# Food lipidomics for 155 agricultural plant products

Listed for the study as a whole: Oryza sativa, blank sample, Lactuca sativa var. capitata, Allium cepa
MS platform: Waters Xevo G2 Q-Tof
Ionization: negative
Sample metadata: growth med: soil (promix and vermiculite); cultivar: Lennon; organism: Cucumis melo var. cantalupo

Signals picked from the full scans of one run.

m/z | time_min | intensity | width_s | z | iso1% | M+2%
219.8429 | 7.64 | 4.3e2 | 2 | - | - | -
1425.9514 | 7.65 | 2.6e2 | 3 | - | - | -
746.6109 | 7.65 | 2.3e2 | 2 | - | - | -
219.8478 | 7.67 | 3.7e2 | 3 | - | - | -
697.4825 | 7.67 | 3.7e2 | 5 | - | - | -
142.8834 | 7.68 | 2.6e2 | 2 | - | - | -
134.0350 | 7.68 | 2.9e2 | 3 | - | - | -
144.8817 | 7.68 | 4.1e2 | 3 | - | - | -
137.0302 | 7.68 | 2.7e2 | 2 | - | - | -
243.9002 | 7.68 | 2.5e2 | 3 | - | - | -
868.6084 | 7.68 | 2.2e2 | 4 | - | - | -
127.0511 | 7.68 | 1.9e2 | 1 | - | - | -
138.0221 | 7.69 | 4.4e2 | 1 | - | - | -
939.5588 | 7.69 | 2.7e2 | 2 | - | - | -
110.0370 | 7.69 | 2.4e2 | 2 | - | - | -
157.9322 | 7.69 | 2.2e2 | 2 | - | - | -
199.8056 | 7.70 | 5.1e2 | 13 | - | - | -
970.7646 | 7.70 | 2.4e2 | 1 | - | - | -
130.0430 | 7.70 | 2.1e2 | 6 | - | - | -
695.4658 | 7.70 | 6.1e2 | 9 | 1 | 49 | -
692.4407 | 7.70 | 2.7e2 | 6 | - | - | -
1449.9835 | 7.70 | 2.0e2 | 3 | - | - | -
670.4576 | 7.71 | 7.4e2 | 6 | - | - | -
106.0432 | 7.71 | 2.4e2 | 3 | - | - | -
969.7805 | 7.71 | 2.2e2 | 3 | - | - | -
672.4767 | 7.71 | 6.0e2 | 1 | - | - | -
142.8842 | 7.71 | 3.8e2 | 1 | - | - | -
732.4438 | 7.72 | 5.0e2 | 2 | - | - | -
754.4423 | 7.72 | 3.9e2 | 1 | - | - | -
697.4842 | 7.72 | 3.1e2 | 2 | - | - | -
146.9670 | 7.73 | 4.0e2 | 1 | - | - | -
221.8428 | 7.73 | 2.4e2 | 2 | - | - | -
219.8475 | 7.73 | 6.5e2 | 3 | - | - | -
300.2064 | 7.73 | 2.1e2 | 3 | - | - | -
106.0412 | 7.74 | 3.3e2 | 5 | - | - | -
939.5368 | 7.74 | 2.6e2 | 1 | - | - | -
756.4435 | 7.74 | 2.5e2 | 2 | - | - | -
136.0503 | 7.74 | 2.5e2 | 1 | - | - | -
107.0269 | 7.74 | 2.3e2 | 2 | - | - | -
299.2047 | 7.74 | 6.0e2 | 3 | - | - | -
144.8793 | 7.74 | 3.9e2 | 2 | - | - | -
734.4677 | 7.74 | 2.8e2 | 2 | - | - | -
320.7153 | 7.75 | 2.8e2 | 2 | - | - | -
693.4556 | 7.76 | 6.1e2 | 2 | - | - | -
755.4229 | 7.76 | 2.6e2 | 2 | - | - | -
696.4635 | 7.76 | 2.6e2 | 3 | - | - | -
148.0528 | 7.76 | 2.1e2 | 3 | - | - | -
299.2012 | 7.76 | 4.0e2 | 2 | - | - | -
754.4237 | 7.76 | 2.3e2 | 5 | - | - | -
127.0511 | 7.76 | 2.9e2 | 1 | - | - | -
746.5987 | 7.77 | 2.2e2 | 3 | - | - | -
159.9774 | 7.77 | 3.4e2 | 3 | - | - | -
671.4721 | 7.78 | 7.4e2 | 2 | - | - | -
320.7228 | 7.78 | 2.9e2 | 3 | - | - | -
697.4699 | 7.78 | 2.3e2 | 3 | - | - | -
344.1885 | 7.78 | 2.2e2 | 2 | - | - | -
322.7199 | 7.79 | 2.0e2 | 2 | - | - | -
691.4352 | 7.80 | 6.8e2 | 4 | - | - | -
109.0375 | 7.80 | 6.3e2 | 2 | - | - | -
199.8026 | 7.80 | 2.6e2 | 2 | - | - | -
937.5374 | 7.81 | 5.4e2 | 4 | - | - | -
754.4361 | 7.82 | 3.2e2 | 6 | - | - | -
732.4514 | 7.82 | 2.5e2 | 3 | - | - | -
670.4571 | 7.82 | 7.1e2 | 3 | - | - | -
101.9354 | 7.82 | 2.1e2 | 4 | - | - | -
939.5280 | 7.84 | 3.0e2 | 2 | - | - | -
952.5254 | 7.84 | 2.8e2 | 3 | - | - | -
182.8382 | 7.84 | 2.7e2 | 2 | - | - | -
320.7130 | 7.84 | 4.5e2 | 2 | - | - | -
300.2028 | 7.84 | 3.1e2 | 3 | - | - | -
136.0532 | 7.84 | 2.8e2 | 4 | - | - | -
148.0514 | 7.84 | 2.7e2 | 4 | - | - | -
257.8200 | 7.84 | 2.1e2 | 4 | - | - | -
322.7243 | 7.84 | 1.9e2 | 4 | - | - | -
951.5071 | 7.85 | 4.8e2 | 2 | - | - | -
144.8793 | 7.85 | 3.7e2 | 2 | - | - | -
734.4715 | 7.85 | 2.2e2 | 3 | - | - | -
150.0695 | 7.85 | 2.1e2 | 4 | - | - | -
123.0563 | 7.86 | 2.2e2 | 2 | - | - | -
122.0349 | 7.86 | 2.0e2 | 2 | - | - | -
747.6052 | 7.87 | 5.7e2 | 4 | - | - | -
694.4497 | 7.87 | 3.4e2 | 11 | - | - | -
255.8249 | 7.87 | 2.5e2 | 3 | - | - | -
124.0539 | 7.87 | 2.1e2 | 5 | - | - | -
938.5472 | 7.87 | 3.7e2 | 7 | - | - | -
952.5126 | 7.87 | 2.9e2 | 5 | - | - | -
142.8825 | 7.87 | 2.6e2 | 8 | - | - | -
146.9658 | 7.87 | 2.5e2 | 5 | - | - | -
937.5324 | 7.89 | 4.6e2 | 4 | - | - | -
319.2243 | 7.90 | 2.1e2 | 4 | - | - | -
756.4446 | 7.91 | 2.1e2 | 7 | - | - | -
691.4290 | 7.91 | 4.6e2 | 5 | - | - | -
320.7192 | 7.91 | 3.6e2 | 4 | - | - | -
101.9367 | 7.93 | 4.0e2 | 3 | - | - | -
201.7982 | 7.94 | 1.9e2 | 2 | - | - | -
130.0423 | 7.95 | 2.6e2 | 2 | - | - | -
136.0513 | 7.95 | 2.5e2 | 5 | - | - | -
159.9794 | 7.95 | 2.4e2 | 5 | - | - | -
670.4660 | 7.96 | 3.5e2 | 3 | - | - | -
106.0424 | 7.96 | 1.9e2 | 3 | - | - | -
756.4608 | 7.96 | 3.6e2 | 2 | - | - | -
146.9682 | 7.96 | 3.6e2 | 4 | - | - | -
121.0433 | 7.96 | 2.4e2 | 3 | - | - | -
123.0530 | 7.96 | 2.0e2 | 2 | - | - | -
691.4404 | 7.97 | 6.2e2 | 5 | - | - | -
123.0572 | 7.97 | 2.3e2 | 4 | - | - | -
125.0352 | 7.98 | 2.4e2 | 3 | - | - | -
219.8435 | 7.98 | 6.9e2 | 3 | - | - | -
324.7187 | 7.98 | 2.1e2 | 2 | - | - | -
135.0511 | 7.98 | 1.9e2 | 3 | - | - | -
144.8803 | 7.99 | 4.6e2 | 5 | - | - | -
102.9316 | 7.99 | 2.4e2 | 3 | - | - | -
694.4597 | 7.99 | 2.3e2 | 2 | - | - | -
754.4212 | 7.99 | 2.1e2 | 3 | - | - | -
322.7201 | 8.00 | 5.0e2 | 2 | - | - | -
971.8152 | 8.00 | 2.9e2 | 2 | - | - | -
732.4495 | 8.00 | 1.9e2 | 2 | - | - | -
221.8479 | 8.01 | 3.0e2 | 2 | - | - | -
187.9417 | 8.01 | 3.0e2 | 3 | - | - | -
123.0528 | 8.01 | 2.6e2 | 2 | - | - | -
148.0524 | 8.01 | 3.9e2 | 2 | - | - | -
672.4647 | 8.01 | 3.6e2 | 2 | - | - | -
320.7176 | 8.02 | 5.0e2 | 4 | - | - | -
971.7927 | 8.02 | 3.6e2 | 2 | - | - | -
734.4624 | 8.02 | 2.0e2 | 8 | - | - | -
199.8085 | 8.03 | 4.3e2 | 2 | - | - | -
937.5359 | 8.03 | 4.6e2 | 3 | - | - | -
121.0398 | 8.03 | 1.9e2 | 2 | - | - | -
748.6157 | 8.04 | 3.2e2 | 1 | - | - | -
938.5343 | 8.04 | 4.7e2 | 2 | - | - | -
123.0563 | 8.05 | 2.0e2 | 4 | - | - | -
299.2015 | 8.05 | 5.7e2 | 2 | - | - | -
819.5442 | 8.05 | 2.4e2 | 2 | - | - | -
158.0342 | 8.05 | 2.0e2 | 2 | - | - | -
110.0343 | 8.06 | 3.0e2 | 3 | - | - | -
938.5437 | 8.06 | 2.7e2 | 3 | 1 | 77 | -
124.0474 | 8.06 | 2.3e2 | 4 | - | - | -
201.9568 | 8.06 | 2.2e2 | 2 | - | - | -
692.4407 | 8.06 | 4.3e2 | 3 | - | - | -
146.8786 | 8.07 | 2.4e2 | 3 | - | - | -
691.4404 | 8.08 | 4.4e2 | 2 | - | - | -
142.8827 | 8.08 | 2.2e2 | 2 | - | - | -
670.4444 | 8.08 | 5.1e2 | 3 | - | - | -
300.2036 | 8.08 | 2.2e2 | 2 | - | - | -
199.8062 | 8.10 | 3.9e2 | 4 | - | - | -
756.4528 | 8.10 | 2.7e2 | 2 | - | - | -
938.5576 | 8.10 | 2.3e2 | 3 | - | - | -
734.4629 | 8.10 | 1.9e2 | 2 | - | - | -
107.0233 | 8.10 | 2.4e2 | 4 | - | - | -
134.0383 | 8.11 | 3.6e2 | 1 | - | - | -
754.4285 | 8.11 | 3.0e2 | 4 | - | - | -
672.4713 | 8.12 | 5.7e2 | 3 | - | - | -
134.0353 | 8.12 | 2.7e2 | 2 | - | - | -
142.8815 | 8.13 | 5.5e2 | 2 | - | - | -
324.7134 | 8.13 | 3.0e2 | 2 | - | - | -
939.5450 | 8.13 | 2.1e2 | 1 | - | - | -
691.4415 | 8.14 | 5.3e2 | 2 | - | - | -
146.9650 | 8.14 | 4.5e2 | 4 | - | - | -
159.9762 | 8.14 | 2.5e2 | 3 | - | - | -
780.4523 | 8.14 | 2.1e2 | 2 | - | - | -
243.8961 | 8.15 | 2.8e2 | 3 | - | - | -
231.9338 | 8.15 | 2.7e2 | 2 | - | - | -
101.9350 | 8.15 | 4.1e2 | 2 | - | - | -
106.0412 | 8.15 | 2.6e2 | 2 | - | - | -
257.8215 | 8.15 | 2.4e2 | 2 | - | - | -
195.8173 | 8.16 | 4.3e2 | 2 | - | - | -
694.4450 | 8.16 | 3.7e2 | 3 | - | - | -
951.5297 | 8.16 | 2.6e2 | 3 | - | - | -
320.7131 | 8.16 | 6.4e2 | 2 | - | - | -
756.4387 | 8.16 | 4.4e2 | 4 | - | - | -
123.0567 | 8.17 | 2.3e2 | 3 | - | - | -
221.8451 | 8.17 | 2.8e2 | 5 | - | - | -
937.5362 | 8.17 | 7.0e2 | 3 | 1 | 66 | 25
134.0354 | 8.17 | 4.0e2 | 2 | - | - | -
952.5322 | 8.17 | 3.2e2 | 4 | - | - | -
694.4538 | 8.17 | 2.6e2 | 3 | - | - | -
697.4886 | 8.18 | 3.0e2 | 3 | - | - | -
672.4686 | 8.19 | 3.6e2 | 3 | - | - | -
255.8228 | 8.19 | 2.5e2 | 5 | - | - | -
124.0552 | 8.19 | 4.4e2 | 2 | - | - | -
144.8821 | 8.20 | 3.9e2 | 4 | - | - | -
322.7143 | 8.20 | 3.5e2 | 2 | - | - | -
106.0412 | 8.21 | 2.6e2 | 7 | - | - | -
243.8997 | 8.21 | 2.2e2 | 4 | - | - | -
670.4586 | 8.22 | 5.9e2 | 15 | - | - | -
101.9365 | 8.22 | 2.0e2 | 5 | - | - | -
696.5081 | 8.22 | 1.9e2 | 2 | - | - | -
939.5422 | 8.23 | 2.3e2 | 1 | - | - | -
142.8855 | 8.23 | 2.0e2 | 3 | - | - | -
940.5440 | 8.24 | 2.4e2 | 3 | - | - | -
182.8330 | 8.25 | 4.0e2 | 1 | - | - | -
137.0357 | 8.25 | 2.0e2 | 2 | - | - | -
187.9383 | 8.25 | 2.2e2 | 3 | - | - | -
697.4744 | 8.26 | 4.9e2 | 3 | - | - | -
696.4734 | 8.26 | 2.4e2 | 5 | - | - | -
137.0055 | 8.27 | 1.9e2 | 2 | - | - | -
951.5144 | 8.28 | 3.3e2 | 2 | - | - | -
146.9718 | 8.28 | 2.8e2 | 2 | - | - | -
173.1204 | 8.28 | 2.6e2 | 2 | - | - | -
136.0503 | 8.28 | 2.4e2 | 4 | - | - | -
121.0437 | 8.28 | 2.0e2 | 3 | - | - | -
159.9753 | 8.28 | 2.7e2 | 2 | - | - | -
938.5348 | 8.29 | 3.5e2 | 2 | - | - | -
695.4627 | 8.29 | 4.1e2 | 5 | - | - | -
754.4315 | 8.29 | 3.3e2 | 1 | - | - | -
691.4345 | 8.30 | 6.5e2 | 7 | 1 | 47 | -
142.8812 | 8.30 | 4.9e2 | 3 | - | - | -
732.4410 | 8.30 | 3.4e2 | 3 | - | - | -
221.8455 | 8.31 | 1.9e2 | 2 | - | - | -
697.4807 | 8.31 | 3.1e2 | 2 | - | - | -
144.8789 | 8.32 | 3.3e2 | 4 | - | - | -
219.8513 | 8.32 | 3.0e2 | 2 | - | - | -
121.0402 | 8.32 | 2.2e2 | 1 | - | - | -
146.9668 | 8.32 | 2.1e2 | 3 | - | - | -
693.4449 | 8.33 | 5.6e2 | 3 | - | - | -
937.5454 | 8.33 | 4.3e2 | 3 | - | - | -
255.8221 | 8.33 | 2.2e2 | 2 | - | - | -
101.9333 | 8.33 | 2.2e2 | 3 | - | - | -
197.8093 | 8.34 | 7.2e2 | 7 | - | - | -
221.8428 | 8.34 | 3.4e2 | 2 | - | - | -
299.2002 | 8.34 | 5.6e2 | 4 | - | - | -
937.5265 | 8.35 | 4.0e2 | 3 | - | - | -
322.7218 | 8.35 | 2.8e2 | 2 | - | - | -
732.4495 | 8.35 | 2.3e2 | 2 | - | - | -
756.4581 | 8.35 | 2.5e2 | 2 | - | - | -
219.8472 | 8.36 | 2.8e2 | 1 | - | - | -
144.8825 | 8.36 | 6.2e2 | 1 | - | - | -
694.4649 | 8.36 | 3.7e2 | 2 | - | - | -
124.0535 | 8.36 | 2.9e2 | 2 | - | - | -
952.5410 | 8.36 | 2.8e2 | 1 | - | - | -
951.5372 | 8.36 | 2.5e2 | 1 | - | - | -
672.4787 | 8.37 | 3.5e2 | 4 | - | - | -
159.9739 | 8.37 | 3.0e2 | 4 | - | - | -
938.5363 | 8.38 | 4.4e2 | 1 | - | - | -
691.4463 | 8.38 | 4.1e2 | 3 | 1 | 60 | -
257.8226 | 8.38 | 2.6e2 | 2 | - | - | -
142.8859 | 8.38 | 2.4e2 | 2 | - | - | -
201.9569 | 8.38 | 1.9e2 | 1 | - | - | -
937.5250 | 8.39 | 4.9e2 | 4 | - | - | -
134.0353 | 8.39 | 2.8e2 | 2 | - | - | -
136.0515 | 8.39 | 2.7e2 | 1 | - | - | -
299.1986 | 8.39 | 4.4e2 | 2 | 1 | 34 | -
697.4742 | 8.39 | 2.3e2 | 3 | - | - | -
101.9325 | 8.41 | 3.9e2 | 2 | - | - | -
199.8079 | 8.41 | 3.3e2 | 4 | - | - | -
754.4295 | 8.41 | 2.1e2 | 3 | - | - | -
672.4685 | 8.42 | 5.5e2 | 3 | - | - | -
939.5328 | 8.42 | 3.0e2 | 2 | - | - | -
257.8209 | 8.42 | 2.3e2 | 2 | - | - | -
142.8855 | 8.43 | 2.1e2 | 2 | - | - | -
195.8115 | 8.43 | 7.3e2 | 3 | - | - | -
938.5495 | 8.43 | 2.7e2 | 2 | - | - | -
769.3892 | 8.44 | 3.2e2 | 2 | - | - | -
1021.8364 | 8.44 | 2.0e2 | 4 | - | - | -
219.8477 | 8.44 | 3.7e2 | 2 | - | - | -
485.2879 | 8.44 | 2.2e2 | 2 | - | - | -
123.0564 | 8.45 | 2.5e2 | 3 | - | - | -
221.8417 | 8.46 | 2.8e2 | 3 | - | - | -
127.0527 | 8.46 | 2.2e2 | 2 | - | - | -
199.8049 | 8.46 | 2.6e2 | 1 | - | - | -
670.4560 | 8.46 | 6.2e2 | 3 | - | - | -
691.4404 | 8.47 | 6.4e2 | 6 | - | - | -
144.8797 | 8.47 | 4.3e2 | 2 | - | - | -
754.4330 | 8.48 | 2.2e2 | 2 | - | - | -
142.8822 | 8.48 | 3.5e2 | 5 | - | - | -
732.4515 | 8.48 | 2.4e2 | 6 | - | - | -
255.8215 | 8.48 | 2.4e2 | 4 | - | - | -
121.0406 | 8.48 | 2.2e2 | 4 | - | - | -
694.4532 | 8.49 | 2.9e2 | 3 | - | - | -
951.5203 | 8.49 | 2.8e2 | 3 | - | - | -
695.4716 | 8.49 | 6.1e2 | 3 | - | - | -
672.4765 | 8.49 | 2.9e2 | 4 | - | - | -
148.0539 | 8.49 | 2.7e2 | 1 | - | - | -
137.0114 | 8.49 | 2.0e2 | 2 | - | - | -
221.8447 | 8.49 | 2.6e2 | 7 | - | - | -
320.7232 | 8.49 | 2.4e2 | 4 | - | - | -
124.0540 | 8.50 | 4.2e2 | 1 | - | - | -
219.8477 | 8.50 | 4.2e2 | 2 | - | - | -
159.9734 | 8.50 | 2.2e2 | 3 | - | - | -
144.8810 | 8.51 | 3.6e2 | 2 | - | - | -
732.4489 | 8.51 | 2.2e2 | 2 | - | - | -
162.8925 | 8.51 | 3.6e2 | 2 | - | - | -
137.0369 | 8.51 | 2.3e2 | 2 | - | - | -
937.5261 | 8.52 | 3.0e2 | 3 | - | - | -
144.9235 | 8.52 | 1.9e2 | 1 | - | - | -
136.0534 | 8.53 | 2.7e2 | 7 | - | - | -
158.8946 | 8.53 | 1.9e2 | 2 | - | - | -
199.8078 | 8.53 | 3.5e2 | 2 | - | - | -
691.4343 | 8.54 | 7.2e2 | 2 | - | - | -
695.4632 | 8.54 | 4.4e2 | 3 | - | - | -
937.5399 | 8.54 | 3.3e2 | 4 | - | - | -
771.4070 | 8.54 | 2.1e2 | 1 | - | - | -
182.8366 | 8.54 | 2.3e2 | 5 | - | - | -
951.5039 | 8.55 | 3.9e2 | 1 | - | - | -
322.7165 | 8.55 | 3.8e2 | 2 | - | - | -
144.8841 | 8.55 | 3.7e2 | 1 | - | - | -
144.8781 | 8.56 | 3.2e2 | 2 | - | - | -
671.4624 | 8.57 | 7.2e2 | 2 | 1 | 52 | -
938.5403 | 8.57 | 4.1e2 | 2 | - | - | -
754.4349 | 8.57 | 3.3e2 | 6 | - | - | -
195.8148 | 8.57 | 7.0e2 | 5 | - | - | -
322.7121 | 8.57 | 2.6e2 | 1 | - | - | -
691.4415 | 8.58 | 6.4e2 | 4 | - | - | -
146.9665 | 8.58 | 3.6e2 | 5 | - | - | -
758.4673 | 8.58 | 2.1e2 | 2 | - | - | -
320.7206 | 8.58 | 2.9e2 | 2 | - | - | -
951.5203 | 8.58 | 2.2e2 | 2 | - | - | -
187.9424 | 8.59 | 2.6e2 | 2 | - | - | -
937.5265 | 8.59 | 3.1e2 | 2 | - | - | -
324.7177 | 8.59 | 1.9e2 | 4 | - | - | -
692.4418 | 8.60 | 2.5e2 | 3 | - | - | -
136.0507 | 8.60 | 2.3e2 | 10 | - | - | -
107.0250 | 8.60 | 2.0e2 | 1 | - | - | -
124.0514 | 8.60 | 3.3e2 | 3 | - | - | -
199.8005 | 8.60 | 2.9e2 | 3 | - | - | -
106.0410 | 8.60 | 2.8e2 | 3 | - | - | -
195.8126 | 8.61 | 6.8e2 | 5 | - | - | -
756.4450 | 8.61 | 2.6e2 | 2 | - | - | -
101.9353 | 8.61 | 2.2e2 | 4 | - | - | -
134.0363 | 8.61 | 3.1e2 | 2 | - | - | -
142.8832 | 8.61 | 3.1e2 | 4 | - | - | -
123.0569 | 8.61 | 2.6e2 | 2 | - | - | -
816.6870 | 8.61 | 2.4e2 | 2 | - | - | -
300.2100 | 8.62 | 2.2e2 | 2 | - | - | -
221.8390 | 8.62 | 2.4e2 | 2 | - | - | -
299.2015 | 8.62 | 6.0e2 | 13 | - | - | -
938.5444 | 8.62 | 4.1e2 | 1 | - | - | -
199.8056 | 8.63 | 4.2e2 | 4 | - | - | -
692.4501 | 8.63 | 3.6e2 | 1 | - | - | -
320.7173 | 8.63 | 3.5e2 | 6 | - | - | -
695.4721 | 8.64 | 3.7e2 | 2 | - | - | -
732.4437 | 8.64 | 3.3e2 | 3 | - | - | -
113.0016 | 8.64 | 2.2e2 | 2 | - | - | -
697.4986 | 8.64 | 2.0e2 | 2 | - | - | -
324.7098 | 8.64 | 2.6e2 | 3 | - | - | -
937.5472 | 8.65 | 4.1e2 | 1 | - | - | -
123.0520 | 8.65 | 1.9e2 | 2 | - | - | -
115.9225 | 8.65 | 2.5e2 | 1 | - | - | -
107.0220 | 8.65 | 2.4e2 | 2 | - | - | -
670.4536 | 8.66 | 6.1e2 | 13 | - | - | -
697.4806 | 8.66 | 3.0e2 | 3 | - | - | -
937.5335 | 8.67 | 4.4e2 | 4 | 1 | 43 | -
243.9014 | 8.67 | 2.6e2 | 5 | - | - | -
672.4617 | 8.67 | 3.5e2 | 4 | - | - | -
131.0332 | 8.67 | 2.0e2 | 3 | - | - | -
322.7161 | 8.67 | 2.6e2 | 3 | - | - | -
101.9360 | 8.67 | 2.3e2 | 3 | - | - | -
221.8426 | 8.68 | 2.4e2 | 3 | - | - | -
692.4435 | 8.68 | 2.3e2 | 1 | - | - | -
146.9668 | 8.69 | 3.5e2 | 3 | - | - | -
255.8188 | 8.69 | 3.1e2 | 2 | - | - | -
113.0000 | 8.69 | 2.1e2 | 3 | - | - | -
938.5485 | 8.70 | 2.9e2 | 3 | - | - | -
130.0433 | 8.70 | 2.4e2 | 3 | - | - | -
197.8043 | 8.70 | 5.5e2 | 3 | - | - | -
142.8798 | 8.70 | 2.3e2 | 5 | - | - | -
134.0269 | 8.72 | 4.5e2 | 2 | - | - | -
106.0411 | 8.72 | 3.2e2 | 1 | - | - | -
123.0571 | 8.72 | 2.3e2 | 2 | - | - | -
693.4455 | 8.73 | 6.2e2 | 2 | - | - | -
695.4729 | 8.73 | 5.9e2 | 5 | - | - | -
199.8060 | 8.73 | 4.5e2 | 2 | - | - | -
694.4613 | 8.73 | 3.2e2 | 2 | - | - | -
127.0515 | 8.73 | 2.2e2 | 4 | - | - | -
299.1981 | 8.74 | 5.8e2 | 4 | - | - | -
243.8977 | 8.74 | 2.6e2 | 3 | - | - | -
201.9518 | 8.74 | 1.9e2 | 2 | - | - | -
322.7109 | 8.74 | 2.6e2 | 2 | - | - | -
255.8249 | 8.75 | 3.5e2 | 1 | - | - | -
146.9637 | 8.75 | 3.0e2 | 1 | - | - | -
148.0498 | 8.75 | 3.2e2 | 2 | - | - | -
135.0455 | 8.75 | 2.5e2 | 2 | - | - | -
672.4701 | 8.76 | 3.6e2 | 1 | - | - | -
951.5139 | 8.76 | 2.2e2 | 3 | - | - | -
691.4366 | 8.76 | 6.0e2 | 6 | 1 | 46 | -
938.5342 | 8.77 | 2.4e2 | 2 | - | - | -
121.0396 | 8.77 | 4.5e2 | 2 | - | - | -
732.4423 | 8.77 | 3.3e2 | 2 | - | - | -
255.8206 | 8.77 | 3.2e2 | 2 | - | - | -
159.9757 | 8.77 | 2.4e2 | 3 | - | - | -
989.8622 | 8.77 | 2.1e2 | 2 | - | - | -
694.4649 | 8.78 | 2.0e2 | 2 | - | - | -
939.5228 | 8.78 | 2.0e2 | 2 | - | - | -
322.7189 | 8.78 | 4.4e2 | 6 | - | - | -
694.4539 | 8.78 | 3.4e2 | 4 | - | - | -
137.0107 | 8.78 | 3.3e2 | 3 | - | - | -
324.7088 | 8.78 | 1.9e2 | 3 | - | - | -
257.8207 | 8.79 | 2.2e2 | 2 | - | - | -
937.5345 | 8.79 | 7.1e2 | 3 | - | - | -
197.8057 | 8.79 | 6.8e2 | 2 | - | - | -
101.9351 | 8.79 | 1.9e2 | 4 | - | - | -
146.9689 | 8.79 | 2.4e2 | 1 | - | - | -
219.8478 | 8.80 | 4.6e2 | 1 | - | - | -
696.4669 | 8.80 | 2.4e2 | 4 | - | - | -
134.0361 | 8.81 | 2.4e2 | 6 | - | - | -
756.4367 | 8.81 | 3.0e2 | 2 | - | - | -
182.8389 | 8.81 | 2.2e2 | 2 | - | - | -
946.7895 | 8.82 | 3.7e2 | 4 | - | - | -
124.0511 | 8.82 | 2.7e2 | 3 | - | - | -
938.5451 | 8.82 | 4.5e2 | 2 | - | - | -
